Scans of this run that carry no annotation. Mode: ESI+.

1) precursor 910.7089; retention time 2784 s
strong (>30%): 283.0181
medium (5-30%): 650.5173 284.0214 628.5349 283.2621 255.2314 227.2007
weak (<5%): 311.2933 184.0732 133.0853

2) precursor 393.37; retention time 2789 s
strong (>30%): 137.1322 109.1008 375.3608 183.1375 123.1165 95.0850 151.1478 97.1007 111.1164 165.1634 179.1791 165.1270
medium (5-30%): 249.2207 207.1736 113.0593 357.3503 179.1429 193.1582 221.1896 291.2674 263.2365 197.1530

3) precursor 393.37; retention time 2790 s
strong (>30%): 375.3527
medium (5-30%): 376.2727 309.2767 281.2109 295.2654 323.2933 267.2650 253.2715 357.3756 239.1942 249.2125 225.1483 337.3285 179.1930 165.1454 221.1901 137.1164 183.1309 207.2533 197.1005 291.2810 123.0967

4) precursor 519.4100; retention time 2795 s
strong (>30%): 501.5035
medium (5-30%): 463.3532 483.4854
weak (<5%): 502.3926 459.4748

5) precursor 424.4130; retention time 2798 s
strong (>30%): 406.3994 407.5025
medium (5-30%): 369.2416 388.4237 382.4553 270.3329 312.3332 340.4185 364.4016 123.1151 378.3988 365.3359
weak (<5%): 336.3055 125.1120

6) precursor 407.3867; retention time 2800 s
strong (>30%): 113.0593 109.1008 123.1165 137.1321 151.1477 407.3876 95.0850 137.0958 155.1064 123.0801 127.0751
medium (5-30%): 165.1633 97.1007 179.1425 141.0907 389.3774 151.1114 169.1219 111.1164 183.1375 165.1270 179.1791

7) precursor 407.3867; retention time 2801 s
strong (>30%): 389.3927 323.3075
medium (5-30%): 267.2521 281.2600 225.1812 295.2274 253.2369 239.1955 309.2837 361.3896 337.3163 351.3838 211.1758 197.1760 183.1382 151.1516 169.1282 333.3726 179.2298 137.1454 193.2126 123.1298

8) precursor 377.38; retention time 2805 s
strong (>30%): 359.3885 167.1436 191.1632
medium (5-30%): 109.1071 149.1157 97.1047 177.1627 125.1586 111.1121 205.2327 233.2540 95.0996 165.1359 151.1297 179.1805 360.3264 163.1503
weak (<5%): 139.0990

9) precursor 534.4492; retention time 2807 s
strong (>30%): 516.5264
medium (5-30%): 517.5287 498.5867 476.4382 479.3430 447.4432
weak (<5%): 477.7382 502.5346 499.3814

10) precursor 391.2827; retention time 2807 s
strong (>30%): 149.0428 279.1502 113.1090
medium (5-30%): 167.0255 261.0994 71.0814 373.4157

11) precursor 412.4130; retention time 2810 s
strong (>30%): 377.4071 394.3988 395.4099
medium (5-30%): 123.1007 167.2090 359.3378 366.3923
weak (<5%): 301.2213

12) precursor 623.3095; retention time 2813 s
strong (>30%): 606.3264 267.2571 322.0093 605.7037 567.3157
medium (5-30%): 604.2880

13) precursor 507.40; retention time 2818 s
strong (>30%): 489.5017 462.4554
medium (5-30%): 461.4943 451.4445 490.5171 471.4646 447.3158
weak (<5%): 488.5804

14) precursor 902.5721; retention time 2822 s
strong (>30%): 227.1384
medium (5-30%): 885.6107 455.3880 717.7470 884.5101 872.0996 309.3580 872.9153 794.3738 255.1558 470.4557 642.6437 469.3942 625.5477 456.3366
weak (<5%): 826.5970 310.3805 844.6664

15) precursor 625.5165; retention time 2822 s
strong (>30%): 339.2881 95.0850 625.5161 91.0537 119.0851 109.1007
medium (5-30%): 121.1007 133.1008 203.1789 105.0694 135.1165 93.0693 97.1006 107.0851 265.2517 131.0852 149.1321 123.1164 147.1163 117.0694 393.2988 145.1008

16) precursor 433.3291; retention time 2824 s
strong (>30%): 275.1201 289.1761 141.1448 127.1205 415.3885 85.1192 149.0408
medium (5-30%): 293.1424 307.2404 99.1093 416.3362
weak (<5%): 167.1675

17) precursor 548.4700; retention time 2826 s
strong (>30%): 530.5396 531.4412 493.2708
medium (5-30%): 457.4052 512.5919 225.2617 211.2486 227.2283 488.5205 502.5190
weak (<5%): 520.4476 513.5414 490.5027 516.5430 473.4737 205.1681 237.2253 532.6674

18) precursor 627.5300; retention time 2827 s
strong (>30%): 341.3246
medium (5-30%): 340.3093 339.3125 269.2017
weak (<5%): 314.3789

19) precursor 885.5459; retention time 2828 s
strong (>30%): 625.5169 283.0181 339.2873
medium (5-30%): 269.2270 184.0727 343.2622 603.5340 287.2363 309.2798 171.8132 135.1151 178.9666 504.7201 731.3092
weak (<5%): 107.0684 370.0936 325.2745 236.1270 126.9922 122.0747 120.0833

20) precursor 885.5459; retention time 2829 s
strong (>30%): 625.5857
weak (<5%): 339.2885 867.7140

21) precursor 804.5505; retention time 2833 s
strong (>30%): 184.0234
medium (5-30%): 619.5242 786.5824

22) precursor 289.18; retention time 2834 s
strong (>30%): 106.0860 289.1773 228.2032 121.1016
medium (5-30%): 149.1302 163.1458 174.1167 102.0059 112.9589 91.1068 112.9539

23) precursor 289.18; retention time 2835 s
strong (>30%): 271.1920 106.1472 191.2362 272.2245
medium (5-30%): 149.1156 229.2534 163.1930 171.2009 109.1103 247.0765 114.1479 88.0852 193.1941 178.1111 243.1939 164.0701 167.2104 173.1066 139.1362 135.1708 203.1721 112.0935

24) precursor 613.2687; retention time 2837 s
strong (>30%): 596.1844 239.2280
medium (5-30%): 340.0365

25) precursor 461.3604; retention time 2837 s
strong (>30%): 141.0746 289.1423 303.0756 307.1642 155.1009 99.1220 321.1975
medium (5-30%): 83.1073 149.0947 443.4183
weak (<5%): 167.1208 97.1025

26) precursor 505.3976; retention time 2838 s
strong (>30%): 487.4312
medium (5-30%): 488.4873 373.1982 347.2770 448.3863 429.4970 377.3668 375.6793 296.3332 449.2563 307.2888 265.1391 496.8579 181.2018 447.3984 460.3485 339.3569
weak (<5%): 477.4200 337.0332 431.4614 405.4671 459.4772

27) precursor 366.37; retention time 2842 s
strong (>30%): 366.3725 349.3456
medium (5-30%): 331.3348 97.1006 111.1163 135.1165 149.1320 114.0909 95.0849 109.1007 128.1065 163.1476 121.1008 142.1222 123.1164 156.1376 100.0752 177.1633
weak (<5%): 184.1690 170.1532 240.2317 198.1848

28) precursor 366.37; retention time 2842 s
strong (>30%): 349.3685 331.3731
medium (5-30%): 282.2916 268.2863 254.2837 296.3186 240.2258 310.3305 348.6603
weak (<5%): 226.2294 212.2124

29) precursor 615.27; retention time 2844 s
strong (>30%): 598.1341
medium (5-30%): 342.0355 240.2472 596.7145 339.9503 341.1800
weak (<5%): 502.3698 607.2115 241.2166

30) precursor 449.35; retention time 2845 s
strong (>30%): 291.1305 290.1703 141.1274 142.1246 431.3970 85.1077 289.2276
medium (5-30%): 309.1688 99.0771 308.1879 86.1015 100.1212 391.3478 148.9848 307.2264 151.0384 413.4908 150.0727
weak (<5%): 123.0673

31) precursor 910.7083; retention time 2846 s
strong (>30%): 283.0179 283.2624 255.2310
medium (5-30%): 311.2931 284.0215 650.5179 133.0857 184.0727 227.1995 628.5443 285.0206
weak (<5%): 284.2665 203.0503

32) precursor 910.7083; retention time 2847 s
strong (>30%): 650.5593 651.5922 283.0696 649.5695
medium (5-30%): 311.3584 880.5975 893.7469 283.9818 648.5976 255.2152 628.6620 902.1377 875.7255 629.6557 725.7059
weak (<5%): 892.7501 627.5025

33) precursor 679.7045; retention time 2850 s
strong (>30%): 184.0728 340.3561
medium (5-30%): 185.0764

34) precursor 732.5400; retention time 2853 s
strong (>30%): 184.0310
medium (5-30%): 185.0356 715.5977 227.1660 186.0474 255.2356

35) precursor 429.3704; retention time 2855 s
strong (>30%): 165.0906 429.3711
medium (5-30%): 352.3929 163.1114 205.1218 201.1269 356.3879 219.1374 191.1062 177.0905 353.3965 149.0957 233.1529 175.1114 401.3405 102.0909

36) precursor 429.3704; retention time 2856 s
strong (>30%): 165.1227 411.4262
medium (5-30%): 401.3903 205.1380 163.1608 201.1448 219.1668 373.2734 191.1244 175.1398 233.2004
weak (<5%): 341.0919 149.1415 359.2733 177.1451 345.3211 275.2805 303.3572 331.3017

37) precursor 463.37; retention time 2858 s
strong (>30%): 445.5102 351.1322 291.1798 141.1510 142.1743 305.2446 290.2092 155.0907
medium (5-30%): 309.2723 99.0790 304.2289 156.1848 323.3161 322.2551 308.2089 446.4155 289.2144 295.2256 407.3835 100.1382 333.2146 277.2414

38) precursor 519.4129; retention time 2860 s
strong (>30%): 501.4213 463.2277
medium (5-30%): 483.4568 473.3610 151.0948
weak (<5%): 502.4419 474.5538

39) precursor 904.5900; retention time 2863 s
strong (>30%): 887.5920 886.6372 551.4691
medium (5-30%): 227.1977 719.8536 495.3564 817.2328 644.3336 601.7583 873.0690 869.7543 283.2975 473.8957 286.8999 648.4581 846.7195 449.8397 471.2745 895.4684 865.6466 725.4170 813.4628

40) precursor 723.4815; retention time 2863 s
strong (>30%): 184.0727 540.4728
medium (5-30%): 185.0764 146.9812 186.0775 309.2774 500.4811 124.9990 95.0853
weak (<5%): 465.8851 386.1479 656.6512 134.8237 467.3168

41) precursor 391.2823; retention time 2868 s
strong (>30%): 148.9900 279.1364
medium (5-30%): 113.1109 167.0342 261.0544 71.0963 373.3513

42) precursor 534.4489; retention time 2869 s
strong (>30%): 516.5319 479.3067 517.5350
medium (5-30%): 423.3940 328.3535 525.9599 478.5526 498.7198 227.2880 474.5041 447.4355 490.6599 488.5033
weak (<5%): 255.2405 458.4435 518.5226 471.2802

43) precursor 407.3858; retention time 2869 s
strong (>30%): 113.0593 109.1008 123.1165 137.1322 151.1477 95.0850 407.3864 155.1065 137.0958 123.0801 165.1634
medium (5-30%): 127.0750 111.1165 151.1115 389.3772 141.0908 179.1427 97.1007 169.1218 183.1376 179.1790 165.1270

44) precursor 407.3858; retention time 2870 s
strong (>30%): 389.4178 323.3268 281.2742 267.2455
medium (5-30%): 239.1923 309.3000 253.2584 295.2617 225.2079 361.3965 337.3454 351.3535 211.1751 197.1970 151.1333 169.1520 183.1487 207.1767 137.1457 333.4059 165.1792 193.2339

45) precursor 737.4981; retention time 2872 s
strong (>30%): 227.2000 255.2312 256.2346 228.2034 184.0729
medium (5-30%): 283.2626 199.1685

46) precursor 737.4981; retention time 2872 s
strong (>30%): 255.2159 227.1555
medium (5-30%): 256.2087 228.1400 596.4686 552.5167 184.1555 283.3323 719.5969 720.5732

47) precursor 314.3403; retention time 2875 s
strong (>30%): 296.3695
medium (5-30%): 297.3302

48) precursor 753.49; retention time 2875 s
strong (>30%): 184.0727 146.9814 570.4556
medium (5-30%): 548.4733 569.4522 309.2777 547.4715 185.0759 199.1323 340.3183 694.4553
weak (<5%): 121.1008

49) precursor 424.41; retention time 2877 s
strong (>30%): 406.4107 407.4066
medium (5-30%): 369.1498 365.3968 366.4125 396.4672 340.4160 379.4693 382.4545
weak (<5%): 298.2287 378.4434 270.3239 364.4458 388.4576

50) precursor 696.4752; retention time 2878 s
strong (>30%): 528.2571 584.3201 592.3611 536.2991 527.2515 640.3848
medium (5-30%): 648.4265 567.3233 184.0726 186.0775 583.3137 309.2770 511.2608 185.0756 480.2368 623.3799 535.2947 439.1993 460.2657 496.2726 537.3103 660.6301

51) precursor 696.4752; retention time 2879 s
strong (>30%): 679.4470 648.4291
medium (5-30%): 640.3934 678.6559

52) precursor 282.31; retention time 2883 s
strong (>30%): 282.3115
medium (5-30%): 247.2731 264.2525
weak (<5%): 208.1570 207.2199 222.2148 166.0859 237.2047

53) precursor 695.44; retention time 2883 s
strong (>30%): 184.0729 527.2541 185.0765
medium (5-30%): 186.0773 583.3163 535.2949 591.3591 639.3781 363.1709 479.2342 647.4187 459.2676 471.1918 480.2396
weak (<5%): 536.3020 509.2423 453.1840 403.2011 419.2346

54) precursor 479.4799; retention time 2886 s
strong (>30%): 461.4722 151.1084 193.1534 443.4503 109.0796 125.0906 123.0892 111.1034
medium (5-30%): 165.1454 179.1878 137.1012 139.0779 462.3374 423.2423 191.1726 435.4366 153.1971 207.1667 433.5305 275.2658 233.1856 235.2033

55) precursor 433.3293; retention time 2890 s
strong (>30%): 289.1320 275.0810 141.1200 127.1162 415.4331
medium (5-30%): 293.1725 307.2224 149.0266 99.0806 416.3068 377.3862 375.3724 123.0995
weak (<5%): 373.3413 205.1714

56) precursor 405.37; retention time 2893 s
strong (>30%): 293.2508
medium (5-30%): 387.4036 294.2825

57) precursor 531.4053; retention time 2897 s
strong (>30%): 345.2132 513.3607 273.1728 291.1576
medium (5-30%): 111.0855
weak (<5%): 167.1750 475.2969

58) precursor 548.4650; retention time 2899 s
strong (>30%): 530.5421 493.2900 531.4577
medium (5-30%): 457.4986 227.2150 300.3634 377.3432 512.6059 473.4740 492.3623 225.1861 513.4964 210.2475 415.3991
weak (<5%): 264.2165 502.5702 516.5776 490.5603 529.5683

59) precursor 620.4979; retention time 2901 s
strong (>30%): 104.1064 620.4993
medium (5-30%): 184.0728

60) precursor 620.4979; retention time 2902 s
strong (>30%): 602.5233 564.4053 603.6744
medium (5-30%): 565.3805 585.5369 561.5760 560.6880 184.0900 563.4332 588.6086 574.9747 611.6924 584.4507 442.3965 419.4759
weak (<5%): 600.3608 532.0536 441.3558 557.5170 366.3400

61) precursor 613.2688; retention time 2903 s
strong (>30%): 596.1904 239.1891
medium (5-30%): 339.9982 595.2466

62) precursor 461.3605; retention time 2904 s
strong (>30%): 289.0794 303.0935 141.1506 155.1063 99.0717 85.1143 307.1725
medium (5-30%): 321.1800 149.0484 113.1055 83.0942

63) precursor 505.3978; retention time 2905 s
strong (>30%): 487.4932 449.3914
medium (5-30%): 266.3074 459.4168 469.5701 488.5073 445.4547 496.9373 256.2720
weak (<5%): 279.2106 369.2122 429.4264 391.8816

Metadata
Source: Homo sapiens
Mass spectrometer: LTQ Orbitrap Velos
Material: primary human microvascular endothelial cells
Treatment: icMERS-CoV infection
Extract: MPLEx chloroform phase (lipids)
Method: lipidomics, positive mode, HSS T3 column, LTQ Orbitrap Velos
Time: 12 h
Title: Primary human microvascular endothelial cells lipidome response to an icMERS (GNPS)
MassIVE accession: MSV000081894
